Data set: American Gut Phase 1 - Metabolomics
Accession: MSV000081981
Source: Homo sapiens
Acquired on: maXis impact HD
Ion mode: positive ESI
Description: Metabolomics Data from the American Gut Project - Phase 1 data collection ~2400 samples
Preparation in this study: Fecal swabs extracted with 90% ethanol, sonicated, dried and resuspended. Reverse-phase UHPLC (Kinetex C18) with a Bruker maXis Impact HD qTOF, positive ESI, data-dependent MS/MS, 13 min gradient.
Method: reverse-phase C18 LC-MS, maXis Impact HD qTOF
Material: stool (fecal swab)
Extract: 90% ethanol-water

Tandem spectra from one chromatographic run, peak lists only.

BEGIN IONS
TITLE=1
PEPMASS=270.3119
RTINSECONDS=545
85.0997 48
149.0887 36
184.8814 53
185.0838 65
213.1389 33
230.1351 104
270.3128 999
END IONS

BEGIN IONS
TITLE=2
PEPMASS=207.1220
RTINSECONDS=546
83.0593 39
122.0777 43
123.0869 39
124.0795 86
148.0867 200
149.0550 54
149.0789 56
150.0634 56
165.1106 515
166.0974 110
166.1217 47
207.1228 999
END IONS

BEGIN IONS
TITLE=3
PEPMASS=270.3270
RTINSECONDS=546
85.0988 787
123.0409 696
123.0785 727
139.1053 787
142.9486 636
201.1373 696
211.0930 605
226.2570 848
230.1370 999
231.1289 666
245.1348 605
252.2616 727
END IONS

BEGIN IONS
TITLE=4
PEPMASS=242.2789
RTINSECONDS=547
85.1010 56
159.0912 52
173.0772 43
202.0649 39
242.2812 999
END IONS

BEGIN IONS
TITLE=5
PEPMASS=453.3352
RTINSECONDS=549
90.9707 128
98.9826 466
122.0976 166
125.0918 181
155.1430 186
167.1420 133
173.1523 205
187.0356 999
188.0363 209
209.1926 152
247.2424 471
265.2556 538
267.1924 228
284.8120 266
285.8180 162
435.3633 133
437.1920 157
437.4033 238
END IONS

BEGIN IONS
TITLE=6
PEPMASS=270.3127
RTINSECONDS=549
81.0604 53
85.0989 38
101.0673 46
149.0802 96
198.0776 51
230.1353 31
231.1376 50
251.1097 63
252.1400 39
270.3138 999
END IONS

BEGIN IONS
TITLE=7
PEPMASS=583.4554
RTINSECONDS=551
87.0418 34
175.1287 56
233.1670 57
263.2368 63
267.1605 33
275.1740 34
283.2717 40
299.2965 28
475.8271 33
495.3090 31
496.3419 40
534.0796 37
554.5910 32
563.5626 34
580.2532 40
581.4105 161
581.9071 67
583.4547 999
END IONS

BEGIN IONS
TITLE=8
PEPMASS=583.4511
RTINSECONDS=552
98.9844 195
115.0694 66
117.0901 68
137.1050 64
139.1489 55
147.0473 59
175.1349 74
190.0812 57
193.1718 59
228.0952 59
282.2763 70
431.9366 81
473.3417 61
579.5453 59
581.2554 93
581.4127 410
581.9083 185
583.4510 999
END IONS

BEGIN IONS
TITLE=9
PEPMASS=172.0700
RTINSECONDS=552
85.0425 38
100.0650 71
130.0341 82
130.0600 999
146.1009 109
172.0697 160
END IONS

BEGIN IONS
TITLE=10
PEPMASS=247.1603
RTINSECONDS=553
80.9455 54
95.0452 51
123.9276 63
124.0850 999
139.0222 54
148.0800 47
189.1129 105
202.0979 70
206.1391 75
207.1515 96
207.1818 42
231.1299 49
END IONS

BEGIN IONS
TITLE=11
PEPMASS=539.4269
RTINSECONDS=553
98.9797 122
101.0729 261
109.0724 77
142.0259 113
167.0573 74
199.9120 160
206.8739 68
272.2628 68
281.2933 202
282.2747 462
299.3192 98
329.2447 68
373.2784 68
479.3172 157
518.4642 74
536.5900 71
537.5253 231
539.4301 999
END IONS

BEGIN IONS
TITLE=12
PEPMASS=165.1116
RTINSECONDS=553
82.0480 51
82.0653 46
83.0597 190
93.0408 51
107.0575 104
123.0888 68
124.0841 999
125.0670 107
138.0681 48
148.0698 48
148.0905 170
165.1127 915
END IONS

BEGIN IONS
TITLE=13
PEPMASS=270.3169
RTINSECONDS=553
85.0989 113
95.0850 49
141.1630 65
146.0667 45
158.0922 56
182.8232 47
183.0990 41
185.8901 38
230.1473 56
254.2504 52
270.3130 999
END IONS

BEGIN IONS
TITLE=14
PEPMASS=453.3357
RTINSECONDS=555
98.9821 86
175.1089 16
181.9327 18
185.1511 16
187.0353 519
188.0399 81
195.1872 17
206.0449 20
267.1752 32
285.8186 17
288.1559 18
289.1548 18
290.2993 25
315.1380 18
382.0394 18
435.4135 31
438.3145 17
453.3292 999
END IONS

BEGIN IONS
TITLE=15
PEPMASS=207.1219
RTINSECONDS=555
83.0574 78
124.0846 174
134.0715 56
148.0849 552
160.0791 83
165.1122 999
166.0940 463
207.1236 715
END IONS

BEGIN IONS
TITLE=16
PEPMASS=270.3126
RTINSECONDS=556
85.0998 71
136.0815 30
183.0956 39
199.1321 20
225.1216 25
230.8292 45
244.1477 22
270.3147 999
END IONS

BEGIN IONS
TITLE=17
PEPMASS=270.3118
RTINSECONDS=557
85.0971 15
86.1017 16
113.1337 19
122.0825 14
132.9891 18
133.0636 14
156.0181 18
193.0968 18
196.0726 11
200.1363 16
202.1023 18
211.0183 16
212.0383 18
230.1401 16
270.3137 999
END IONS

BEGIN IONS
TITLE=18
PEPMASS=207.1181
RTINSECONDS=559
83.0579 158
83.0805 81
124.0875 178
125.0716 81
148.0856 234
149.0518 58
149.0732 71
150.0643 150
150.0973 48
150.1382 64
164.1068 84
165.1107 999
166.0959 196
167.0970 53
187.2086 46
190.0937 56
207.1221 859
END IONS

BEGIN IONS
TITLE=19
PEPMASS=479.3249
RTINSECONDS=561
82.9417 33
98.9832 866
116.9905 37
119.0815 43
124.9344 86
152.0064 57
229.0449 33
263.2317 46
267.1705 128
268.1674 89
284.1874 42
311.1459 110
312.9941 33
316.9991 36
435.3611 153
476.4480 36
477.3071 62
479.3227 999
END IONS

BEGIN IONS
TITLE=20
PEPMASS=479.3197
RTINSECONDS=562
80.9728 55
89.0593 51
98.9833 999
116.9909 122
124.9357 59
148.0558 61
198.2218 55
219.1316 77
267.1292 57
267.1761 249
276.0292 71
424.9406 67
430.2779 69
431.3554 156
435.3604 115
436.3505 73
465.3763 69
479.3236 685
END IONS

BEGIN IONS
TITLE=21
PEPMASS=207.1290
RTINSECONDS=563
80.9464 89
124.0843 97
147.0918 76
148.0848 839
149.0591 89
150.0663 67
150.0981 105
161.0815 110
162.0731 110
164.1126 114
165.1104 999
166.0979 502
166.1170 240
167.0989 135
189.1023 143
190.0847 93
END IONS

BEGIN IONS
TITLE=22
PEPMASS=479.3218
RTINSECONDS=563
80.9721 67
81.0671 37
98.9826 742
116.9915 51
189.1519 39
210.0781 39
218.1913 47
267.1685 137
310.3130 39
311.1370 133
315.0766 39
422.2316 51
435.3563 137
436.3659 224
463.3419 47
465.3997 54
477.3048 40
479.3238 999
END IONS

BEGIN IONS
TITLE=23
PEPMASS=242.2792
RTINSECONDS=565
85.1011 999
134.0950 222
174.0126 166
184.8848 166
185.0743 333
201.0955 194
240.2463 462
END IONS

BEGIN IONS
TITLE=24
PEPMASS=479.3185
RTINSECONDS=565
80.9484 52
98.9814 466
99.9847 34
113.1301 31
116.9923 34
211.1718 34
226.2122 31
253.0426 31
311.1396 114
421.1805 31
435.3639 98
436.3532 39
436.9705 47
443.0646 33
444.2719 39
465.3730 36
477.3922 31
479.3224 999
END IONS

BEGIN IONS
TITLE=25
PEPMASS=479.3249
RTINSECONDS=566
98.9836 681
100.9866 48
116.9934 70
124.9338 100
186.9950 44
193.1187 39
254.1015 39
267.1666 56
268.1799 39
283.1773 54
311.1421 58
312.9936 41
395.9518 44
435.3646 48
436.3624 67
437.3700 144
465.3820 50
479.3228 999
END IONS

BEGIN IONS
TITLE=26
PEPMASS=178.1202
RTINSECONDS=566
119.0454 111
121.0943 95
134.0946 49
137.0833 46
149.0922 60
150.1101 100
160.0766 62
161.0831 65
174.1905 84
178.1201 999
END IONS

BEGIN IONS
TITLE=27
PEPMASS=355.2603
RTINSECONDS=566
113.0666 101
117.0777 123
118.0727 83
135.1096 89
155.0867 92
173.1309 80
177.1283 89
192.1174 80
199.1443 108
254.2061 92
259.1699 215
260.1216 105
293.1721 83
303.3084 86
338.3422 86
353.1569 101
353.1945 200
355.2646 999
END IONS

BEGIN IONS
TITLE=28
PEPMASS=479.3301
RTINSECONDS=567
85.0996 56
98.9835 999
99.0730 44
124.9390 96
163.9542 44
211.0420 77
225.1054 52
267.1631 46
276.0330 35
306.7837 54
311.0706 56
311.1389 58
424.9877 46
431.3448 44
435.3019 60
435.3650 75
436.3589 88
477.3154 63
END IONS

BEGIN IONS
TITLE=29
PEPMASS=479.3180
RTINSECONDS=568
98.9831 273
124.9336 37
168.0425 25
170.0341 31
267.1700 92
308.1923 26
311.1318 118
312.1397 39
324.7884 26
344.8137 25
358.2915 26
369.3421 32
422.8703 29
424.1878 31
435.3621 60
436.3619 52
477.5043 26
479.3236 999
END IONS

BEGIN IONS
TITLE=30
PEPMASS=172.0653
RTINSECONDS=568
130.0592 999
154.1107 95
170.0674 121
END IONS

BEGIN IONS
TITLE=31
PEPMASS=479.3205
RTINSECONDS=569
98.9833 553
103.0529 53
113.1274 43
126.0914 35
142.9457 30
155.0658 31
179.1635 32
267.1677 42
283.1741 33
311.0002 38
311.1299 64
359.2242 31
435.3655 144
436.3675 38
437.3664 32
460.4539 37
477.3144 58
479.3252 999
END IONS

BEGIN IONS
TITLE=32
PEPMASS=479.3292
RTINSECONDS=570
89.0607 49
98.9829 426
116.9913 48
151.0071 23
174.9467 46
264.8562 26
267.1713 68
269.1357 24
311.1320 74
312.1294 25
312.3055 54
414.8525 24
431.3430 32
436.3612 27
459.2932 39
476.4784 18
479.3225 999
END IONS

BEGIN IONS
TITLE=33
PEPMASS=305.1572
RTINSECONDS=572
80.9494 53
87.9756 58
91.0496 53
151.0091 82
160.0825 65
179.0433 73
185.0975 85
203.1138 51
216.0854 60
238.1264 44
303.1581 39
305.1559 999
END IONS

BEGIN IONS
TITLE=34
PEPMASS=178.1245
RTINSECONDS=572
91.0511 307
119.0469 999
136.0870 384
137.1028 410
151.0671 410
160.0073 256
160.1107 333
END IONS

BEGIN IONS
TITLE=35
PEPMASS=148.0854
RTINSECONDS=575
104.0454 79
106.0451 76
106.0622 85
120.0517 76
123.9615 661
133.9611 256
148.0847 999
END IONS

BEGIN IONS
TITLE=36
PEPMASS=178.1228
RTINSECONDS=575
83.0580 74
91.0512 98
94.0657 96
118.0075 47
119.0268 76
119.0493 121
149.0997 64
160.1400 74
161.0919 47
178.1244 999
END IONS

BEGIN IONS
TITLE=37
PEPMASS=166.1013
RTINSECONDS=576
84.0418 101
85.0352 26
107.0564 36
123.0701 24
124.0856 999
125.0689 63
125.0864 73
135.0887 21
148.0856 76
149.0810 26
END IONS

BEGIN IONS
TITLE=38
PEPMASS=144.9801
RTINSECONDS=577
85.0384 90
103.0480 52
104.0448 111
104.9599 36
118.0594 50
121.9649 999
131.9597 316
144.9800 167
END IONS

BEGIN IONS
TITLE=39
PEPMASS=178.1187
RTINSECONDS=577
91.0512 78
119.0466 336
124.0992 97
136.0480 103
136.0861 87
161.1040 100
178.1210 999
END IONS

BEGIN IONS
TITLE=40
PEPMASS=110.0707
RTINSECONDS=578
83.0700 52
93.0438 65
97.0091 47
110.0690 999
END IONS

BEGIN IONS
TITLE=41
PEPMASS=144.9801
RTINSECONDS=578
85.0374 30
99.0576 43
103.0485 38
103.9612 75
104.0430 38
121.9645 999
131.9587 350
144.9800 321
END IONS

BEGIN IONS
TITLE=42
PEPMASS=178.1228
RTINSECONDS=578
91.0542 201
119.0284 105
119.0469 329
135.0013 77
137.0758 102
178.1205 999
END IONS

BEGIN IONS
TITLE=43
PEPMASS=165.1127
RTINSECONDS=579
83.0543 58
123.0888 22
124.0854 999
125.0617 47
148.0845 150
150.0743 31
165.1103 980
END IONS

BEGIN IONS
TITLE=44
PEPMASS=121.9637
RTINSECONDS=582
105.0647 190
121.9653 999
END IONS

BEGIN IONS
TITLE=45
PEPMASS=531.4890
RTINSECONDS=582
101.0705 100
216.9095 47
226.9524 36
229.0122 49
254.1477 40
259.1313 40
265.9034 40
291.8071 40
298.9724 36
304.0025 53
340.7817 36
360.9798 60
426.9109 36
431.2255 55
529.3195 45
529.3882 51
529.5009 38
531.4863 999
END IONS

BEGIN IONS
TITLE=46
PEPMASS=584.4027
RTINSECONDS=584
80.9495 302
81.0290 355
117.0919 197
148.0866 210
157.1226 316
168.0415 164
235.1609 204
247.0986 250
272.1411 171
282.2762 184
283.2686 171
372.2485 177
390.9215 171
565.3817 191
582.2840 210
582.3738 999
582.4539 434
582.8727 921
END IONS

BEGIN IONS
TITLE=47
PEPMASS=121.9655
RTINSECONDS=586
121.0824 117
121.9644 925
122.0618 154
122.0945 999
END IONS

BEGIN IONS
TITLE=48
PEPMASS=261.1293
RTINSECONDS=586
90.9762 137
138.0658 69
184.8907 74
202.1297 72
203.1453 52
205.0426 69
244.0945 83
245.0245 52
261.1289 999
END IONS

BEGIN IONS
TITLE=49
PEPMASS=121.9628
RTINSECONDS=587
95.0582 84
121.9655 999
END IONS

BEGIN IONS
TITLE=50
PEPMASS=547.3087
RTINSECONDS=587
124.9388 37
152.0017 49
183.1191 45
185.0596 49
213.9767 47
226.9513 49
254.0100 44
311.1336 50
421.0385 52
437.2995 59
479.2319 67
479.3253 999
480.3193 154
481.3327 64
500.8315 37
527.5364 42
545.3664 124
545.3981 90
END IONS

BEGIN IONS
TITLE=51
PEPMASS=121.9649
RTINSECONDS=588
106.0476 94
121.9637 999
END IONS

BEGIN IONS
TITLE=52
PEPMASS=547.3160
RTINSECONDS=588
111.0532 44
124.9354 101
145.9337 67
250.1075 49
311.1360 46
319.0931 42
379.3300 64
460.1823 47
479.3256 999
480.3288 281
481.3192 67
501.1775 52
528.8249 44
544.3907 64
545.1599 65
545.3044 59
545.3605 119
547.3217 253
END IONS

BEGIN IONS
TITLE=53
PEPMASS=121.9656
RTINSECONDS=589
121.0676 707
121.9637 999
122.0542 338
122.0965 630
END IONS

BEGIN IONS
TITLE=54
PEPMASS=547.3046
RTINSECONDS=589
80.9433 50
124.9363 32
140.0676 41
210.0711 31
282.2787 34
322.0356 32
345.9945 33
357.2080 33
364.0225 46
479.3231 999
480.3192 195
504.0107 34
507.3338 38
544.3899 38
544.4266 66
545.3594 101
545.4098 86
545.5200 72
END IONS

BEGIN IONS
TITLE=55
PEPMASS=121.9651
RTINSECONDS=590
121.0732 197
121.9643 999
122.0566 250
122.0696 242
122.0930 310
END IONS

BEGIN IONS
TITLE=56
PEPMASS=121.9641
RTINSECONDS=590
82.0735 134
91.0533 123
121.9646 999
END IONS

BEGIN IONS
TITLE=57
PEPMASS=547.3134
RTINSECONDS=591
124.9346 36
165.0825 50
190.1170 43
196.9810 44
215.0389 58
216.9206 33
230.9139 44
230.9857 43
311.0399 54
311.1312 68
313.0265 51
376.9482 48
479.0188 35
479.3226 999
480.3313 234
502.4922 33
536.6859 35
545.3782 79
END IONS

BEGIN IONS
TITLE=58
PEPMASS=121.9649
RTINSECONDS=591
121.9648 687
122.0558 185
122.0712 231
122.0968 999
END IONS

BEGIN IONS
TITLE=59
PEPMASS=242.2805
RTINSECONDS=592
85.1021 77
99.1165 43
145.0747 45
151.1135 38
158.9621 40
175.0362 43
184.8887 55
202.0933 34
214.1369 53
239.0866 43
242.2827 999
END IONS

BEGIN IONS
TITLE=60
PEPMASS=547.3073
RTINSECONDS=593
193.8586 70
284.2722 57
316.1996 63
333.9836 68
380.9316 65
383.0496 70
400.9948 65
405.0980 57
430.3944 57
465.2321 57
479.3244 999
480.3216 477
544.4343 94
545.3408 81
545.3970 206
545.4911 115
545.6330 63
547.3118 185
END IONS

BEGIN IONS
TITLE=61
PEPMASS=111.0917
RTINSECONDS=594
109.0747 65
111.0898 999
END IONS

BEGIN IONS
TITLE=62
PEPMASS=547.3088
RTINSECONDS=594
113.0706 43
124.9426 61
158.9635 38
170.0300 41
170.9658 51
206.1218 47
309.1929 43
311.1343 61
342.6760 57
365.9617 41
455.1320 37
479.2674 41
479.3218 999
480.3291 450
499.0555 46
501.7151 47
545.3904 78
547.3120 215
END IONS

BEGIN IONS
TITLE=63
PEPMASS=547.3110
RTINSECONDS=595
90.9732 41
124.9367 76
190.0199 49
339.1927 37
368.3627 41
401.0564 40
414.0278 36
475.4157 43
479.3224 999
480.2873 38
480.3251 243
480.3653 54
481.3264 100
539.6839 36
544.3814 59
544.4352 36
545.3683 97
547.3114 271
END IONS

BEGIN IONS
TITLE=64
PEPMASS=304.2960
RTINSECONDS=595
80.9466 95
90.9730 70
113.0603 73
165.9959 108
168.0204 76
169.0419 92
170.0232 146
176.1266 108
184.8881 73
190.0184 305
212.2334 220
213.2390 83
257.9380 80
257.9971 73
262.1583 86
269.1463 86
302.3093 70
304.2983 999
END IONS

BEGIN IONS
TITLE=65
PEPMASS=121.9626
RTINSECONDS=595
80.0485 148
82.0616 166
120.0820 171
121.9644 999
END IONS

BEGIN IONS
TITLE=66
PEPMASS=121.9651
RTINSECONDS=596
121.0730 81
121.0882 61
121.9648 999
122.0693 777
122.0946 178
END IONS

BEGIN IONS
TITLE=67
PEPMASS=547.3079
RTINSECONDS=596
87.0432 48
124.9392 37
158.9611 73
165.0709 35
166.9169 33
188.9919 40
231.9973 30
273.1859 43
274.9926 33
312.1475 35
342.9985 30
360.9630 30
479.0336 52
479.3222 999
479.3931 30
480.3216 196
545.3690 97
547.3069 133
END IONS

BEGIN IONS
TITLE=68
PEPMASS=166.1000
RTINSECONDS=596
80.9430 14
83.0661 19
84.0433 105
107.0571 16
107.9916 14
122.0842 17
123.0530 20
123.0769 13
124.0852 612
125.0665 83
125.0930 53
148.0872 37
149.0711 43
166.0962 999
END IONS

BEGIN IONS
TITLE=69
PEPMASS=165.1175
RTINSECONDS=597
83.0588 54
98.0920 46
107.0600 119
108.0664 44
124.0851 999
125.0839 101
135.0868 108
148.0887 129
END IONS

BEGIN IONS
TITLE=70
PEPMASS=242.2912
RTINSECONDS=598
99.0435 370
106.9470 333
158.0808 463
174.1091 333
183.1339 592
185.0972 999
END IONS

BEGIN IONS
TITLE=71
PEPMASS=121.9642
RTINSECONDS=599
95.0614 178
121.9633 999
END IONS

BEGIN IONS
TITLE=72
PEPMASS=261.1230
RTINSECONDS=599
90.9764 999
126.0263 459
136.0698 580
159.0802 400
163.0616 480
218.1328 360
236.0370 420
244.1260 440
END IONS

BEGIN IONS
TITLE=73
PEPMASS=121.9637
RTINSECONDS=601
121.9639 999
122.0719 245
122.0957 316
122.2218 61
END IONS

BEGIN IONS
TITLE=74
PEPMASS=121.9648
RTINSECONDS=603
81.0427 111
121.9649 999
END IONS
